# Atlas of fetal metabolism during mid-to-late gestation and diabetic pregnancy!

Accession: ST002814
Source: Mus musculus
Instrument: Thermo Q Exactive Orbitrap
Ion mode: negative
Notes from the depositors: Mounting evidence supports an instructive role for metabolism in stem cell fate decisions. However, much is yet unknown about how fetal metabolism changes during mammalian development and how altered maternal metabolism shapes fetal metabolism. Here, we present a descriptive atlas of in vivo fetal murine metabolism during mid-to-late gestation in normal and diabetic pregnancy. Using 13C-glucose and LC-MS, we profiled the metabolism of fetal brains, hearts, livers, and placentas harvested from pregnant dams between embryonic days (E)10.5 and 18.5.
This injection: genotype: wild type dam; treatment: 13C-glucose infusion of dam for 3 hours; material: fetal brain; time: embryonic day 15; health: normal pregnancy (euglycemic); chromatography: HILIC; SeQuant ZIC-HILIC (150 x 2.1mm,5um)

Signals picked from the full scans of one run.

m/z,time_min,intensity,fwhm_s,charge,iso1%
370.851,15.32,1.3e4,117,-,-
292.916,15.32,1.2e4,114,-,-
314.885,15.38,9.3e4,177,-,-
336.867,15.38,3.3e4,145,-,-
184.893,15.38,2.3e4,32,-,-
315.885,15.38,1.7e4,138,-,-
270.892,15.38,1.3e4,142,-,-
312.910,15.38,1.1e4,92,-,-
330.859,15.38,1.1e4,142,-,-
182.897,15.43,6.9e4,43,-,-
182.937,15.43,6.6e4,25,-,-
94.954,15.43,1.7e4,36,-,-
94.969,15.43,1.6e4,57,-,-
276.926,15.43,1.4e4,78,-,-
436.826,15.43,1.4e4,153,-,-
498.827,15.43,1.3e4,174,-,-
182.930,15.49,4.3e4,75,-,-
154.971,15.49,1.9e4,114,-,-
254.918,15.55,1.4e5,163,-,-
394.859,15.55,1.1e4,132,-,-
95.004,15.61,1.6e4,46,-,-
256.915,15.61,1.3e4,117,-,-
354.878,15.67,6.1e4,124,-,-
290.029,15.67,3.5e4,209,-,-
300.904,15.67,1.5e4,71,-,-
114.950,15.73,2.2e4,362,-,-
182.999,15.73,1.7e4,18,-,-
254.931,15.73,1.4e4,103,-,-
420.849,15.73,1.2e4,71,-,-
94.976,15.73,1.1e4,110,-,-
123.945,15.79,2.5e4,50,-,-
320.865,15.79,1.1e4,46,-,-
194.951,15.85,1.0e5,135,-,-
272.018,15.85,2.4e4,212,-,-
189.958,15.85,1.5e4,202,-,-
180.957,15.91,1.1e5,212,-,-
182.980,15.91,2.2e4,117,-,-
276.901,15.91,2.2e4,89,-,-
316.044,15.91,1.2e4,153,-,-
346.876,15.91,1.1e4,114,-,-
280.882,15.91,1.1e4,53,-,-
294.911,15.96,4.1e4,71,-,-
520.809,15.96,1.6e4,71,-,-
182.899,16.02,5.6e4,56,-,-
183.031,16.02,5.1e4,21,-,-
206.936,16.02,2.3e4,202,-,-
184.895,16.02,1.9e4,56,-,-
247.930,16.02,1.4e4,60,-,-
157.060,16.02,1.3e4,385,-,-
304.860,16.02,1.1e4,89,-,-
376.860,16.08,4.6e4,78,-,-
320.890,16.08,1.9e4,53,-,-
224.947,16.08,1.5e4,110,-,-
156.951,16.08,1.4e4,57,-,-
240.889,16.08,1.2e4,208,-,-
222.914,16.14,1.4e5,195,-,-
288.886,16.14,3.4e4,53,-,-
260.923,16.14,2.2e4,46,-,-
248.927,16.14,1.9e4,60,-,-
344.852,16.14,1.8e4,53,-,-
181.958,16.14,1.5e4,145,-,-
227.915,16.14,1.5e4,46,-,-
442.831,16.14,1.5e4,46,-,-
206.910,16.14,1.2e4,60,-,-
94.982,16.14,1.1e4,25,-,-
299.887,16.14,1.1e4,50,-,-
246.929,16.20,1.2e5,67,-,-
224.915,16.20,5.6e4,71,-,-
312.010,16.20,5.5e4,64,-,-
146.965,16.20,3.2e4,49,-,-
460.841,16.20,2.5e4,59,-,-
342.872,16.20,2.4e4,46,-,-
316.892,16.20,2.4e4,42,-,-
332.873,16.20,1.9e4,39,-,-
328.878,16.26,8.3e4,53,-,-
312.901,16.26,6.1e4,46,-,-
262.907,16.26,5.3e4,57,-,-
264.908,16.26,4.6e4,42,-,-
234.944,16.26,4.0e4,53,-,-
306.897,16.26,4.0e4,71,-,-
377.982,16.26,3.9e4,45,-,-
300.916,16.26,3.6e4,39,-,-
448.836,16.26,3.0e4,18,-,-
426.854,16.26,2.4e4,39,-,-
482.825,16.26,2.3e4,35,-,-
323.873,16.26,2.0e4,35,-,-
247.911,16.26,1.9e4,35,-,-
382.864,16.26,1.7e4,25,-,-
335.882,16.26,1.6e4,18,-,-
410.823,16.26,1.3e4,50,-,-
266.929,16.32,1.0e5,38,-,-
394.849,16.32,6.7e4,31,-,-
250.920,16.32,6.0e4,21,-,-
434.842,16.32,4.8e4,24,-,-
418.865,16.32,4.3e4,21,-,-
352.893,16.32,3.9e4,49,-,-
421.849,16.32,3.8e4,10,-,-
370.872,16.32,3.6e4,21,-,-
388.864,16.32,3.0e4,14,-,-
239.929,16.32,2.8e4,24,-,-
368.867,16.32,2.7e4,21,-,-
330.880,16.32,2.7e4,41,-,-
378.872,16.32,2.7e4,28,-,-
238.912,16.32,2.3e4,14,-,-
143.914,16.32,1.7e4,35,-,-
330.913,16.32,1.3e4,212,-,-
386.862,16.32,1.1e4,39,-,-
291.895,16.38,9.4e4,20,-,-
364.872,16.38,8.9e4,20,-,-
303.902,16.38,8.6e4,20,-,-
311.890,16.38,7.9e4,20,-,-
344.876,16.38,7.7e4,20,-,-
332.900,16.38,6.8e4,20,-,-
306.921,16.38,3.8e4,20,-,-
436.844,16.38,3.8e4,17,-,-
500.812,16.38,3.7e4,14,-,-
258.909,16.38,3.3e4,20,-,-
371.869,16.38,3.0e4,17,-,-
292.909,16.38,2.6e4,38,-,-
416.863,16.38,2.3e4,14,-,-
304.901,16.38,1.9e4,28,-,-
474.830,16.38,1.7e4,14,-,-
434.855,16.38,1.6e4,14,-,-
352.863,16.38,1.5e4,21,-,-
524.830,16.38,1.5e4,14,-,-
356.884,16.43,8.4e4,17,-,-
397.858,16.43,8.0e4,20,-,-
372.892,16.43,8.0e4,20,-,-
373.884,16.43,7.8e4,17,-,-
450.841,16.43,7.7e4,20,-,-
409.866,16.43,7.0e4,17,-,-
438.864,16.43,6.6e4,20,-,-
389.869,16.43,6.3e4,20,-,-
462.848,16.43,6.2e4,17,-,-
417.855,16.43,6.2e4,20,-,-
495.834,16.43,5.5e4,17,-,-
333.898,16.43,5.1e4,13,-,-
343.895,16.43,4.5e4,27,-,-
101.979,16.43,4.4e4,41,-,-
470.836,16.43,4.2e4,20,-,-
419.866,16.43,4.1e4,20,-,-
384.875,16.43,4.1e4,17,-,-
568.812,16.43,3.8e4,13,-,-
478.856,16.43,3.7e4,17,-,-
576.801,16.43,3.6e4,14,-,-
376.865,16.43,3.4e4,20,-,-
566.803,16.43,3.1e4,24,-,-
283.906,16.43,2.8e4,20,-,-
320.903,16.43,2.5e4,14,-,-
472.848,16.43,2.5e4,17,-,-
513.820,16.43,2.4e4,20,-,-
432.857,16.43,2.3e4,31,-,-
210.079,16.43,1.3e4,21,-,-
546.823,16.49,1.9e5,24,-,-
484.849,16.49,1.4e5,24,-,-
314.899,16.49,9.0e4,24,-,-
348.387,16.49,8.5e4,20,2,55
182.991,16.49,8.0e4,59,-,-
182.955,16.49,7.8e4,232,-,-
453.849,16.49,7.7e4,17,-,-
368.383,16.49,7.3e4,20,-,-
182.956,16.49,7.2e4,196,-,-
505.833,16.49,6.4e4,17,-,-
503.822,16.49,5.5e4,20,-,-
523.818,16.49,5.5e4,14,-,-
452.851,16.49,5.3e4,17,-,-
538.819,16.49,5.2e4,13,-,-
515.829,16.49,5.2e4,17,-,-
558.815,16.49,5.1e4,17,-,-
366.884,16.49,5.0e4,27,-,-
386.880,16.49,4.3e4,13,-,-
399.869,16.49,4.2e4,17,-,-
686.275,16.49,4.1e4,17,-,-
866.714,16.49,4.0e4,13,-,-
644.783,16.49,4.0e4,13,-,-
580.310,16.49,4.0e4,13,2,78
590.814,16.49,3.8e4,13,-,-
485.837,16.49,3.5e4,13,-,-
184.988,16.49,3.1e4,76,-,-
295.404,16.49,2.8e4,20,-,-
560.314,16.49,2.4e4,13,-,-
184.951,16.49,2.4e4,106,-,-
313.902,16.49,2.3e4,24,-,-
591.801,16.49,2.3e4,13,-,-
685.772,16.54,1.9e5,17,-,-
771.741,16.54,1.4e5,17,-,-
632.790,16.54,1.3e5,17,-,-
100.996,16.54,1.3e5,41,-,-
654.785,16.54,1.3e5,17,-,-
738.755,16.54,1.2e5,20,-,-
378.885,16.54,9.5e4,27,-,-
277.924,16.54,9.5e4,31,-,-
401.368,16.54,9.0e4,20,-,-
791.738,16.54,7.7e4,17,-,-
526.826,16.54,7.3e4,17,-,-
908.706,16.54,7.3e4,17,-,-
601.802,16.54,7.2e4,17,-,-
802.739,16.54,6.9e4,17,-,-
844.720,16.54,5.6e4,13,-,-
696.774,16.54,5.5e4,17,-,-
